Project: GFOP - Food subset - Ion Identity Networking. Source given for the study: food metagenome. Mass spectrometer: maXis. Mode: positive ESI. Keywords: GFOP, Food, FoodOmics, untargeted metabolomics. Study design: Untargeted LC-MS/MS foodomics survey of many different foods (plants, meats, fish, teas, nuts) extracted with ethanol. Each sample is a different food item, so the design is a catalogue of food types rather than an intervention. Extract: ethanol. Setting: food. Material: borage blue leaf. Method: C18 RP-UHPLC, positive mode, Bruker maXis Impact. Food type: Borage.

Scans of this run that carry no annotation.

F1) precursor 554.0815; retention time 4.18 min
227.0550 [8]
271.0439 [20]
287.0558 [100]
288.0572 [14]
303.0520 [13]
308.0299 [31]
309.0365 [40]
361.0232 [33]
379.0327 [43]
380.0407 [8]
471.0862 [16]
487.0555 [8]
505.0704 [17]
513.1022 [34]

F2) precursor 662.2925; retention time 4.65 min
164.0713 [17]
204.0672 [100]
281.1301 [24]
339.1332 [20]
371.1607 [16]
460.1507 [63]
461.1536 [23]
492.1746 [31]
609.2405 [13]
622.0311 [29]
627.2451 [38]
628.2459 [22]
659.2704 [30]
660.2729 [16]

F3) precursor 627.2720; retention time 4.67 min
289.0510 [9]
316.9846 [16]
334.9942 [13]
359.2184 [7]
363.2501 [6]
465.2123 [5]
542.0126 [9]
585.3160 [9]
587.3370 [7]
623.0272 [8]
624.0328 [100]
625.0340 [11]
625.2548 [50]
627.2701 [58]

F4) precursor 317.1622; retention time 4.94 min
95.0856 [10]
98.9758 [18]
105.0335 [45]
116.9874 [19]
149.0603 [100]
150.0662 [15]
158.9964 [21]
163.0380 [15]
173.0121 [27]
177.0081 [26]
191.0245 [22]
195.0187 [11]
202.9842 [16]
221.0002 [11]

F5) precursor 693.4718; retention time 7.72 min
529.3829 [2]
693.4777 [100]

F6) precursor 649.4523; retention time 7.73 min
337.1032 [13]
631.3856 [2]
649.4493 [100]

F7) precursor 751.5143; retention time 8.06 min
247.2016 [4]
493.3865 [3]
749.3442 [3]
751.5156 [100]

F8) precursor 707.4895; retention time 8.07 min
707.4911 [100]

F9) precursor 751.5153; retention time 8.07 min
201.9810 [5]
291.2287 [4]
751.5196 [100]

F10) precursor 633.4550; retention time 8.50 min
337.1060 [5]
633.4539 [100]

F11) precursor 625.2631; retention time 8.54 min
477.9901 [4]
540.0068 [11]
622.0284 [100]
623.0314 [25]

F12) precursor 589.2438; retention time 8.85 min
447.2185 [6]
459.2127 [5]
460.2250 [11]
461.2381 [10]
462.2360 [5]
487.2510 [4]
505.2242 [13]
529.2186 [4]
533.2550 [100]
534.2618 [16]
561.2589 [4]
564.2377 [7]
565.2817 [8]
589.2444 [59]

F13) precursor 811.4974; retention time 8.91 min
517.2729 [12]
535.2927 [5]
536.2950 [3]
811.4930 [100]

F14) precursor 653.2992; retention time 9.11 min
337.1068 [16]
338.1076 [4]
503.2396 [6]
521.2563 [4]
565.2447 [100]
566.2513 [33]
567.2494 [6]
594.2871 [5]
595.2869 [4]
607.2568 [5]
608.2606 [5]
653.2936 [56]

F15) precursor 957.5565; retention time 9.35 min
333.2467 [1]
335.2579 [1]
336.2666 [1]
679.3298 [2]
680.3382 [1]
681.3457 [4]
682.3534 [1]
795.5086 [1]
957.5550 [100]

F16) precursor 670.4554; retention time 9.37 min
283.2614 [5]
311.2911 [5]
639.2861 [5]
667.4028 [9]
668.4203 [7]
670.4526 [100]

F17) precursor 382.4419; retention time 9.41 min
133.1020 [4]
135.1185 [4]
147.1161 [5]
382.4409 [100]

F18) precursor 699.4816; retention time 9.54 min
311.2952 [5]
575.5097 [12]
577.5241 [7]
599.4993 [4]
699.4775 [100]

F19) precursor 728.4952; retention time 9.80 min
148.9992 [13]
337.1077 [39]
601.5297 [13]
603.5302 [15]
604.5361 [8]
605.5490 [12]
725.4995 [6]
726.5238 [6]
728.4970 [100]

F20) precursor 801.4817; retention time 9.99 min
184.0700 [9]
333.2453 [19]
335.1481 [7]
335.2589 [11]
495.3001 [19]
496.3021 [9]
497.3075 [11]
518.2846 [12]
519.2891 [9]
520.2923 [8]
797.5060 [52]
798.5121 [100]
799.4890 [27]
801.4786 [11]

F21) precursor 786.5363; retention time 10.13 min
175.1314 [2]
184.0743 [13]
737.4984 [2]
786.5374 [100]

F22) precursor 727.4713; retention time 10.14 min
148.9991 [7]
599.5051 [6]
600.5113 [5]
601.5178 [5]
603.5385 [7]
604.5368 [3]
605.5492 [4]
622.0306 [5]
704.4678 [3]
704.9695 [6]
705.4771 [4]
725.4379 [4]
725.5117 [4]
727.4702 [100]

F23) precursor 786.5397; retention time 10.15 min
157.1027 [2]
157.1225 [2]
184.0720 [8]
186.1222 [2]
335.2594 [3]
365.1291 [2]
621.4183 [2]
664.6160 [2]
783.5070 [2]
786.5365 [100]

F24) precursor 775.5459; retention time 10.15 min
117.0909 [5]
121.1024 [6]
184.0737 [100]
261.2209 [14]
335.2603 [80]
336.2624 [21]
389.2509 [8]
405.2579 [6]
505.3342 [8]
563.3812 [6]
595.4703 [6]
613.4849 [17]
614.4893 [11]
772.5080 [14]

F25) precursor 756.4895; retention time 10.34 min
149.0007 [4]
261.2269 [5]
313.2756 [16]
314.2744 [4]
335.2586 [8]
573.4762 [3]
574.4986 [3]
627.5313 [5]
632.4340 [3]
649.4292 [3]
733.4883 [5]
733.9910 [5]
753.5294 [5]
756.4919 [100]

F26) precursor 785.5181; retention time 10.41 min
184.0725 [6]
195.0034 [4]
277.1774 [3]
509.3157 [4]
517.2769 [8]
518.2776 [3]
611.4199 [3]
785.5153 [100]

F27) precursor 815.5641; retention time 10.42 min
337.1079 [9]
687.6195 [4]
688.6322 [9]
689.6404 [6]
815.5569 [100]

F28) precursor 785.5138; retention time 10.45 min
184.0749 [4]
359.2063 [3]
417.2520 [2]
475.2922 [2]
533.3249 [2]
649.4014 [3]
660.5312 [2]
763.0252 [3]
785.5128 [100]

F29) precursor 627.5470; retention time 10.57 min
95.0881 [6]
133.1070 [6]
145.1018 [4]
149.1345 [5]
163.1517 [5]
187.1472 [5]
477.9978 [4]
542.0122 [16]
560.0287 [11]
623.0358 [5]
624.0302 [100]
624.3823 [7]
625.0366 [23]
627.5422 [6]

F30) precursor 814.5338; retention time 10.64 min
87.0424 [2]
319.2080 [2]
417.2425 [4]
475.2812 [3]
533.3283 [3]
591.3928 [2]
649.4232 [3]
687.6299 [4]
688.6435 [3]
707.4551 [2]
791.5095 [2]
814.5337 [100]
